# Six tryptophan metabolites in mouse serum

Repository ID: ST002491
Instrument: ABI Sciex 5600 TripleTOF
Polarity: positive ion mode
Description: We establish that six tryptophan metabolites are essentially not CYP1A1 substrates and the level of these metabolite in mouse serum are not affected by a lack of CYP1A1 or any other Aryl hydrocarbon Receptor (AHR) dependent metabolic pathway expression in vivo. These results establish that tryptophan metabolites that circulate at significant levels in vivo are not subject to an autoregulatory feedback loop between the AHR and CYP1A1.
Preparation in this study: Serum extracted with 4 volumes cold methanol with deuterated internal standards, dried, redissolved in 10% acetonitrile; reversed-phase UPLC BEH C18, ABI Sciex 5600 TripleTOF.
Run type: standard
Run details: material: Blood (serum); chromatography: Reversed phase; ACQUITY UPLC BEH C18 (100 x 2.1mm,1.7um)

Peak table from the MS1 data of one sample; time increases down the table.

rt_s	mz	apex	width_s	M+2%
427	221.1139	3.8e1	28	-
427	221.1535	3.6e1	16	-
427	131.1164	3.4e1	16	-
430	151.1119	4.9e1	23	-
430	165.0894	4.5e1	39	-
433	229.1419	1.4e2	28	-
433	235.1681	8.4e1	73	-
433	209.1151	7.4e1	28	-
433	331.2126	7.3e1	34	-
433	241.2517	5.7e1	54	-
433	56.9648	3.9e1	16	-
435	299.1486	4.5e2	10	-
435	349.0605	7.9e1	23	-
435	159.1136	6.1e1	41	-
435	67.9983	4.8e1	21	-
435	228.0833	4.3e1	28	-
435	219.1736	3.8e1	31	-
438	211.0951	2.2e2	13	-
438	171.1013	2.1e2	10	-
438	165.0756	1.6e2	26	-
438	135.0805	1.4e2	16	-
438	361.2346	1.3e2	60	-
438	191.0691	8.6e1	41	-
438	375.8481	7.5e1	18	-
438	399.0673	6.5e1	13	-
438	138.9738	6.5e1	21	-
438	161.0105	6.0e1	23	-
438	171.1472	5.8e1	16	-
438	293.1380	5.6e1	28	-
438	54.4963	2.6e1	16	-
440	281.1384	6.1e1	31	-
443	309.2064	1.0e2	28	-
443	97.9997	4.9e1	23	-
443	235.1720	4.8e1	18	-
446	234.0975	1.0e2	52	-
446	371.1017	1.0e2	26	-
446	205.0846	7.9e1	80	-
446	157.0831	7.0e1	18	-
446	178.1241	5.8e1	34	-
448	679.7547	4.1e2	8	-
448	566.6297	3.2e2	13	-
448	566.4624	2.6e2	8	-
448	285.1318	2.2e2	10	-
448	199.0944	2.2e2	21	-
448	307.1524	1.3e2	21	-
448	310.1114	1.2e2	21	-
448	223.0961	9.8e1	41	-
448	359.2034	9.4e1	10	-
448	301.0746	9.1e1	31	-
448	197.1175	8.8e1	16	-
448	195.1196	8.8e1	26	-
448	386.1514	7.7e1	44	-
448	253.9067	7.5e1	41	-
448	306.8929	6.9e1	21	-
448	207.0996	6.8e1	28	-
448	187.9240	6.5e1	62	-
448	131.1172	5.4e1	21	-
448	144.0663	4.4e1	26	-
451	321.1310	6.2e2	10	-
451	849.1910	1.3e2	10	-
451	262.8555	5.1e1	18	-
451	69.0110	4.3e1	21	-
453	436.3441	1.4e2	39	-
453	286.9207	1.2e2	18	-
453	153.0909	5.9e1	93	-
453	329.1565	5.5e1	10	-
453	209.0799	5.1e1	23	-
453	94.9651	3.7e1	36	-
453	199.1678	3.2e1	18	-
456	237.1092	5.4e1	44	-
461	256.0805	6.0e1	47	-
461	139.9882	5.8e1	54	-
461	110.0081	4.4e1	80	-
464	119.0864	1.1e2	148	-
464	209.9448	6.9e1	23	-
464	269.1377	6.9e1	10	-
464	204.0981	6.8e1	52	-
464	457.2665	5.5e1	16	-
464	276.1195	5.5e1	23	-
464	219.8966	4.9e1	13	-
464	281.1342	4.6e1	26	-
466	218.2117	6.4e2	8	-
466	245.0780	2.2e2	10	-
466	114.9708	2.1e2	16	-
466	301.1388	2.0e2	21	-
466	193.0841	1.6e2	13	-
466	179.1063	1.5e2	16	-
466	62.8661	1.3e2	13	-
466	181.0853	1.0e2	26	-
466	125.0946	1.0e2	13	-
466	519.1411	8.6e1	41	-
466	239.1267	7.3e1	31	-
466	77.3430	7.1e1	18	-
466	154.9668	7.1e1	85	-
466	219.1758	7.0e1	26	-
466	91.0539	6.8e1	31	-
466	481.2643	6.2e1	39	-
466	167.1061	5.5e1	83	-
466	56.0495	5.0e1	31	-
469	137.9863	2.8e1	16	-
471	296.8628	6.2e1	57	-
471	273.1695	5.4e1	34	-
471	197.0801	3.3e1	21	-
474	321.1308	5.6e2	8	-
474	313.9071	5.0e1	23	-
474	365.1383	4.4e1	28	-
477	329.1557	2.6e2	10	-
477	161.0954	1.8e2	13	-
477	226.9507	5.8e1	16	-
477	185.9231	5.3e1	39	-
479	186.2212	6.3e2	10	-
479	675.9506	9.6e1	13	-
479	215.0874	5.3e1	18	-
479	157.0837	5.1e1	31	-
479	183.0772	4.3e1	34	-
479	301.1642	3.0e1	16	-
482	685.3530	1.1e2	16	-
482	758.5695	9.0e1	23	-
482	856.1935	6.2e1	16	-
482	191.1043	5.2e1	36	-
484	273.1649	5.9e1	23	-
484	117.9590	4.7e1	39	-
487	236.1676	2.0e2	73	-
487	159.9627	1.9e2	241	-
487	229.1424	1.5e2	16	-
487	241.8828	9.1e1	21	-
487	193.1212	9.0e1	70	-
487	311.1476	7.4e1	21	-
487	371.1009	7.2e1	47	-
487	142.9624	7.0e1	26	-
487	385.3145	5.8e1	28	-
487	293.1052	5.7e1	18	-
487	155.1064	5.3e1	18	-
487	139.1115	4.3e1	31	-
487	169.1237	4.1e1	18	-
487	191.0687	3.6e1	16	-
490	233.0785	3.2e2	10	-
490	140.9937	6.0e1	31	-
490	325.1646	4.4e1	31	-
490	241.2519	4.0e1	16	-
492	281.1735	5.3e1	18	-
492	135.9256	5.1e1	62	-
492	69.0103	5.1e1	62	-
492	393.2100	5.0e1	18	-
492	183.1012	3.3e1	39	-
495	236.9387	3.0e2	158	-
495	295.1532	1.5e2	23	-
495	414.2688	1.2e2	23	-
495	363.0729	1.0e2	26	-
495	225.1101	1.0e2	13	-
495	309.1305	8.7e1	28	-
495	138.9779	8.7e1	41	-
495	243.1206	6.9e1	28	-
495	349.0620	6.9e1	23	-
495	204.0994	6.5e1	13	-
495	351.1026	6.3e1	28	-
495	390.0126	3.6e1	18	-
497	313.1410	1.5e2	21	-
497	209.0781	5.3e1	26	-
500	373.1822	2.3e2	18	-
500	197.0796	6.1e1	62	-
500	457.2696	5.5e1	21	-
500	213.1469	4.3e1	41	-
500	56.9647	3.8e1	18	-
503	208.9433	4.8e2	168	-
503	358.2010	2.9e2	13	-
503	184.0584	2.8e2	23	-
503	199.0935	2.3e2	16	-
503	393.2969	2.2e2	21	-
503	131.9677	1.4e2	16	-
503	253.1408	1.1e2	36	-
503	80.0494	7.7e1	23	-
503	384.2546	6.6e1	21	-
503	281.0505	5.1e1	31	-
503	388.9459	4.0e1	16	-
505	392.2852	2.2e2	16	-
505	336.1282	1.9e2	31	-
505	436.3411	1.8e2	16	-
505	237.1096	1.6e2	28	-
505	241.1027	1.1e2	26	-
505	56.1552	7.6e1	28	-
505	77.3424	6.0e1	16	-
505	178.1218	5.7e1	26	-
505	84.4966	4.7e1	26	-
508	182.9606	3.0e2	10	-
508	295.8511	1.6e2	18	-
508	181.0814	1.4e2	62	-
508	134.0812	1.4e2	16	-
508	355.1103	1.1e2	44	-
508	157.9658	8.3e1	44	-
508	215.1256	8.1e1	10	-
508	191.9343	6.9e1	75	-
508	77.9982	5.2e1	21	-
508	88.0752	4.8e1	70	-
508	99.9349	4.4e1	21	-
508	177.9131	4.4e1	26	-
508	185.0805	4.1e1	41	-
510	233.0767	1.7e2	10	-
510	261.1297	1.3e2	62	-
510	205.0842	1.1e2	18	-
510	209.9389	9.4e1	23	-
510	62.8649	9.3e1	16	-
510	286.9218	8.2e1	21	-
510	158.0030	7.0e1	13	-
510	314.1488	6.3e1	21	-
510	115.9394	6.3e1	16	-
513	241.8849	6.8e1	85	-
513	121.0643	6.4e1	117	-
513	125.9616	5.4e1	36	-
515	331.2090	8.7e2	16	-
515	191.1042	2.1e2	23	-
515	253.1796	6.4e1	98	-
515	304.8921	3.7e1	23	-
518	184.1146	6.0e2	8	-
518	143.0882	1.7e2	10	-
518	329.1943	1.1e2	21	-
518	354.2842	8.7e1	16	-
518	301.1409	7.4e1	23	-
518	359.2037	7.0e1	44	-
518	370.8392	5.8e1	34	-
518	123.1156	4.9e1	23	-
518	313.1629	4.4e1	10	-
518	160.9637	3.2e1	23	-
521	68.0114	1.2e3	707	-
521	217.9566	2.4e2	8	-
521	345.1872	6.3e1	16	-
521	348.8886	6.1e1	16	-
521	237.1464	4.8e1	28	-
521	177.0549	4.0e1	23	-
521	206.9467	3.8e1	28	-
523	257.1464	1.3e2	34	-
523	277.1045	9.2e1	41	-
523	193.1198	8.3e1	18	-
523	294.8624	6.9e1	23	-
526	295.1518	1.4e2	49	-
526	310.2060	1.0e2	10	-
526	226.9513	8.6e1	18	-
526	169.1233	7.0e1	28	-
526	280.1607	6.1e1	16	-
526	323.1824	5.9e1	13	-
526	441.2937	5.8e1	34	-
526	265.1049	5.7e1	39	-
526	239.1242	5.7e1	18	-
526	241.2519	4.6e1	34	-
528	323.1474	7.0e1	21	-
531	251.1629	7.4e1	18	-
531	253.9099	5.9e1	67	-
531	171.1478	4.2e1	31	-
531	174.9560	3.9e1	23	-
534	236.1676	1.3e2	28	-
534	303.1214	1.2e2	10	-
534	331.8874	9.0e1	10	-
534	277.1428	7.9e1	28	-
534	186.1158	7.3e1	21	-
534	245.8880	6.9e1	26	-
534	276.1179	5.5e1	23	-
534	274.0943	4.6e1	26	-
536	417.1645	3.8e2	16	-
536	235.0959	5.2e1	16	-
536	87.9238	4.3e1	62	-
539	181.0840	9.2e1	104	-
539	138.9775	6.9e1	31	-
539	183.1012	5.3e1	26	-
539	353.1596	4.9e1	31	-
539	155.0713	3.9e1	26	-
541	348.8858	1.3e2	16	-
541	77.3426	9.7e1	23	-
541	62.8656	9.1e1	23	-
541	136.0609	7.5e1	93	-
541	445.1165	6.6e1	31	-
541	223.0931	6.3e1	21	-
541	59.0489	3.5e1	18	-
544	436.3382	1.8e2	16	-
544	341.0930	1.8e2	21	-
544	285.1291	1.5e2	34	-
544	275.1621	1.5e2	117	-
544	253.1770	1.4e2	23	-
544	371.1023	1.3e2	18	-
544	363.0763	1.1e2	13	-
544	139.9875	1.0e2	36	-
544	313.8791	1.0e2	26	-
544	279.1585	9.8e1	73	-
544	526.2912	8.9e1	18	-
544	243.8857	7.6e1	28	-
544	177.0902	7.2e1	41	-
544	263.8991	7.1e1	39	-
544	200.1640	6.9e1	16	-
547	520.3383	1.4e2	23	-
547	439.2476	5.6e1	26	-
547	365.1889	4.5e1	16	-
547	84.4973	3.1e1	28	-
549	437.2352	2.0e2	18	-
549	377.0892	1.1e2	23	-
549	457.2624	8.6e1	26	-
549	327.0786	8.6e1	31	-
549	367.2124	8.4e1	23	-
549	256.0802	8.2e1	41	-
549	187.9221	7.0e1	49	-
549	87.9368	5.5e1	26	-
549	267.1216	5.4e1	60	-
549	184.8848	4.5e1	83	-
549	83.0592	4.4e1	31	-
549	69.0093	3.8e1	21	-
552	269.1364	7.0e1	54	-
552	229.1398	4.7e1	28	-
557	299.1482	6.1e1	31	-
557	125.9648	5.7e1	23	-
557	167.1061	5.2e1	28	-
557	296.8600	4.3e1	18	-
557	370.8360	3.7e1	26	-
560	110.9595	9.0e1	34	-
560	367.1742	7.3e1	23	-
560	183.0736	5.6e1	44	-
560	211.0932	5.5e1	21	-
560	243.1203	3.9e1	26	-
562	194.1168	2.3e2	18	-
562	309.1312	1.1e2	39	-
562	782.5484	8.8e1	21	-
562	154.9656	7.3e1	49	-
562	271.1188	7.2e1	26	-
562	369.1878	7.1e1	18	-
562	327.1766	7.0e1	26	-
562	139.0752	6.8e1	80	-
562	77.9982	4.5e1	26	-
562	73.9443	3.6e1	23	-
565	182.9608	2.7e2	10	-
565	351.1013	2.1e2	16	-
565	371.3158	1.9e2	18	-
565	251.1629	1.7e2	16	-
565	62.8656	1.7e2	13	-
565	397.1854	1.5e2	16	-
565	301.1429	1.5e2	23	-
565	215.0893	1.4e2	16	-
565	77.3431	9.4e1	13	-
565	417.2077	8.8e1	13	-
565	361.2336	8.2e1	28	-
565	193.0857	7.5e1	39	-
565	293.1352	7.3e1	49	-
565	169.0857	7.0e1	39	-
565	56.9644	6.0e1	21	-
565	191.9336	5.9e1	52	-
565	337.1635	5.9e1	57	-
565	125.9856	5.4e1	52	-
565	210.9384	4.7e1	21	-
565	56.0493	4.0e1	49	-
567	234.0988	6.8e1	36	-
567	353.1556	5.4e1	21	-
567	167.0699	3.9e1	26	-
567	259.1161	3.7e1	13	-
567	144.0650	2.9e1	21	-
570	258.8857	1.5e2	28	-
570	209.9431	1.3e2	31	-
570	329.1556	1.2e2	16	-
570	311.1454	9.7e1	44	-
570	373.1849	9.4e1	36	-
570	215.1265	8.4e1	34	-
570	225.9113	8.1e1	26	-
570	314.1465	7.2e1	26	-
570	226.9512	4.8e1	26	-
570	115.9392	4.7e1	44	-
572	315.1778	2.2e2	28	-
572	279.1208	6.1e1	28	-
572	123.9653	4.5e1	36	-
572	197.0782	4.5e1	23	-
575	261.1289	1.6e2	28	-
575	249.1099	1.3e2	18	-
575	141.0696	1.1e2	93	-
575	310.1127	1.1e2	117	-
575	221.1522	8.0e1	21	-
578	331.8848	5.7e1	41	-
578	277.1413	5.3e1	26	-
578	101.9645	3.9e1	44	-
580	303.8827	1.9e2	26	-
580	253.1042	1.2e2	28	-
580	812.6127	1.2e2	10	-
580	240.0922	5.7e1	21	-
580	178.1218	5.4e1	36	-
580	333.1319	5.4e1	18	-
580	91.0532	4.7e1	41	-
583	241.1034	2.9e2	18	-
583	145.9287	2.0e2	28	-
583	521.3394	1.5e2	18	-
583	393.2068	1.1e2	16	-
583	237.1088	9.6e1	39	-
583	56.1552	8.6e1	39	-
583	496.3402	8.6e1	41	-
583	204.0976	8.2e1	54	-
583	140.9937	6.4e1	80	-
583	225.9135	5.8e1	13	-
585	249.1851	2.6e2	36	-
585	366.1367	2.0e2	18	-
585	261.1317	1.9e2	18	-
585	267.1556	1.8e2	16	-
585	225.1105	1.3e2	13	-
585	371.0990	1.0e2	52	-
585	481.2654	1.0e2	44	-
585	114.0909	9.5e1	34	-
585	285.8806	9.2e1	47	-
585	69.0135	9.0e1	39	-
585	153.1252	7.2e1	21	-
